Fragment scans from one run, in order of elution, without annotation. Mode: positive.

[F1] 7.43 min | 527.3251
189.0963:67 209.1230:76 220.0941:67 293.2132:70
316.1880:78 370.1623:69 411.2484:82 442.7598:75
504.2986:100 509.3979:67

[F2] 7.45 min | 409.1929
109.0661:20 135.0097:24 157.1119:19 166.0547:20
233.2323:17 311.2628:20 384.7432:18 406.3384:22
407.2818:19 409.1969:100

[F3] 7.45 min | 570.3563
190.1239:19 191.1820:23 349.2774:17 368.3524:28
418.4598:21 520.6035:20 553.4163:16 567.8917:42
568.4703:29 570.3640:100

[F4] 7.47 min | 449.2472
121.0958:16 288.0791:15 326.6569:19 369.2954:100
369.3480:23 370.2991:28 409.2001:16 446.7470:19
447.2888:38 449.2525:22

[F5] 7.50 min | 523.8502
158.9682:59 240.1984:57 254.1532:56 353.2160:59
461.4377:62 482.0396:57 490.8013:59 521.3395:96
522.3497:100 523.8513:64

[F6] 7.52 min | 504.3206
321.2928:11 341.1995:14 370.7506:13 469.2724:13
482.0254:12 488.2637:11 493.8376:12 502.3399:11
502.7644:13 504.3214:100

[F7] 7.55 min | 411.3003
84.8854:100 157.1039:91 246.0728:93 261.9281:98
275.2091:98 290.1764:73 297.1719:73 310.2373:84
330.3136:89 371.2683:84

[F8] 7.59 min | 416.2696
199.1192:5 228.0960:4 299.2653:4 313.2104:4
358.3212:4 389.6613:4 395.3606:5 405.7852:7
413.7693:5 416.2742:100

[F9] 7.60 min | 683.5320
168.9807:21 353.2676:100 354.2671:32 429.2888:24
442.3772:21 511.3881:23 569.3396:22 646.4482:23
662.2770:23 681.4336:31

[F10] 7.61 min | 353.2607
129.0707:23 147.0862:24 216.1640:26 229.1652:26
311.2780:24 313.2920:100 324.1926:28 327.9824:30
331.2978:83 333.2444:23

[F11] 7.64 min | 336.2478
113.0639:28 150.1089:38 194.0768:25 205.1924:26
206.8865:37 210.8272:28 224.1327:43 225.1302:28
239.1909:28 336.2527:100

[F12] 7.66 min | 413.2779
97.0644:24 285.9471:21 309.2425:18 343.2099:24
355.2869:20 373.2574:18 374.2309:21 394.4018:17
411.3036:17 413.2838:100

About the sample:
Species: Homo sapiens
Instrument: maXis
Sample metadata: extract: ethanol-water (1:1); clinical group: healthy; method: electrospray ionization (positive), C18 reverse phase, maXis Impact; material: skin swab
Study: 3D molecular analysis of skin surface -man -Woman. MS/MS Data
